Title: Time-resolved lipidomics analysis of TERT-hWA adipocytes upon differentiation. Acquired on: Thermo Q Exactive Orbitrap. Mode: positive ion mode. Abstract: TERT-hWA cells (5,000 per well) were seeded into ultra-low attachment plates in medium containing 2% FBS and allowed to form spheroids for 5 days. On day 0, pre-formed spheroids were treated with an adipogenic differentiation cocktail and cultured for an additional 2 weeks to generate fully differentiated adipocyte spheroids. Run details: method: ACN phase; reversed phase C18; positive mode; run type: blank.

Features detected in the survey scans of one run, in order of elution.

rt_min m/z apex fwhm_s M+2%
33.02 770.7930 1.9e4 22 -
33.02 650.7910 1.5e4 22 -
33.02 838.7804 1.4e4 19 -
33.02 594.7780 1.1e4 17 -
33.02 466.8794 1.0e4 11 -
33.06 510.8164 7.7e4 27 -
33.06 414.8779 4.8e4 30 -
33.06 482.8655 4.2e4 30 -
33.06 550.8523 3.9e4 27 -
33.06 390.8143 1.8e4 36 -
33.06 458.8022 1.6e4 25 -
33.06 760.7695 1.4e4 17 -
33.06 526.7901 1.3e4 16 -
33.06 636.7639 1.3e4 25 -
33.06 285.8912 1.3e4 52 -
33.06 369.8875 1.3e4 22 -
33.06 704.7508 1.2e4 19 -
33.06 376.8356 1.1e4 22 -
33.06 445.8303 9.4e3 22 -
33.06 330.9039 8.8e3 30 -
33.11 652.7494 2.0e4 22 -
33.11 568.7755 1.6e4 27 -
33.11 776.7507 1.4e4 17 -
33.11 720.7363 1.4e4 22 -
33.11 398.8919 1.2e4 33 -
33.11 314.8475 1.2e4 33 -
33.11 472.8365 1.2e4 27 -
33.11 377.8419 1.2e4 44 -
33.11 538.8792 1.1e4 38 -
33.11 280.8989 1.1e4 41 -
33.11 828.7545 1.0e4 11 -
33.11 262.9163 9.9e3 38 -
33.11 311.2220 8.0e3 22 -
33.15 346.8895 6.2e4 41 17
33.15 488.8209 2.2e4 22 -
33.15 692.7821 1.6e4 22 -
33.15 386.7961 1.5e4 76 -
33.15 454.7840 1.3e4 44 -
33.15 328.1149 8.3e3 43 -
33.15 354.8432 7.8e3 19 -
33.20 278.9017 6.2e4 57 -
33.20 420.8343 2.9e4 33 -
33.20 646.7297 1.1e4 78 -
33.20 656.7483 8.4e3 19 -
33.20 274.2385 8.3e3 27 -
33.25 470.8917 1.5e4 70 -
33.25 544.8348 1.4e4 65 -
33.25 404.8487 1.3e4 33 -
33.25 408.8605 1.2e4 30 -
33.25 612.8238 1.1e4 38 -
33.25 351.8549 1.0e4 63 -
33.25 342.2285 1.0e4 22 -
33.25 714.7198 9.4e3 14 -
33.29 352.8460 4.2e4 44 -
33.29 270.9718 2.8e4 65 -
33.29 402.9036 2.0e4 65 -
33.29 476.8488 1.7e4 41 -
33.29 472.7956 1.4e4 46 -
33.29 334.9157 1.3e4 76 -
33.29 688.6832 9.3e3 22 -
33.34 404.8082 1.1e4 35 -
33.38 330.8637 3.3e4 63 -
33.38 442.8844 1.1e4 14 -
33.38 251.9407 9.7e3 24 -
33.38 482.8041 9.2e3 22 -
33.38 497.8330 8.5e3 27 -
33.47 622.7390 1.4e4 73 -
33.47 258.9302 1.2e4 62 -
33.47 312.1661 1.1e4 114 -
33.47 358.2233 9.7e3 68 -
33.52 726.6317 1.0e4 75 -
33.52 420.9014 7.1e3 16 -
33.56 491.8127 1.3e4 24 -
33.56 660.6849 1.2e4 62 -
33.56 455.8032 9.3e3 19 -
33.61 428.7974 1.1e4 76 -
33.61 316.9294 9.6e3 35 -
33.61 418.2812 7.1e3 21 -
33.66 702.7446 1.0e4 89 -
33.66 354.9369 9.1e3 27 -
33.66 338.2544 9.0e3 27 -
33.70 518.7521 2.3e4 75 -
33.70 566.7709 1.5e4 84 -
33.70 498.7835 1.4e4 70 -
33.70 279.0330 1.3e4 83 -
33.70 396.8699 7.6e3 27 -
33.74 638.7026 1.4e4 65 -
33.74 439.8301 1.3e4 81 -
33.74 376.8214 1.2e4 51 -
33.74 704.6492 1.2e4 75 -
33.74 624.7339 9.5e3 43 -
33.79 634.7580 1.1e4 73 -
33.79 402.2499 1.0e4 46 -
33.79 363.8705 1.0e4 19 -
33.79 526.7671 9.7e3 59 -
33.79 380.2654 9.0e3 48 -
33.79 386.2545 8.9e3 43 -
33.83 446.7661 1.3e4 70 -
33.83 315.9088 1.1e4 70 -
33.83 360.9063 1.1e4 62 -
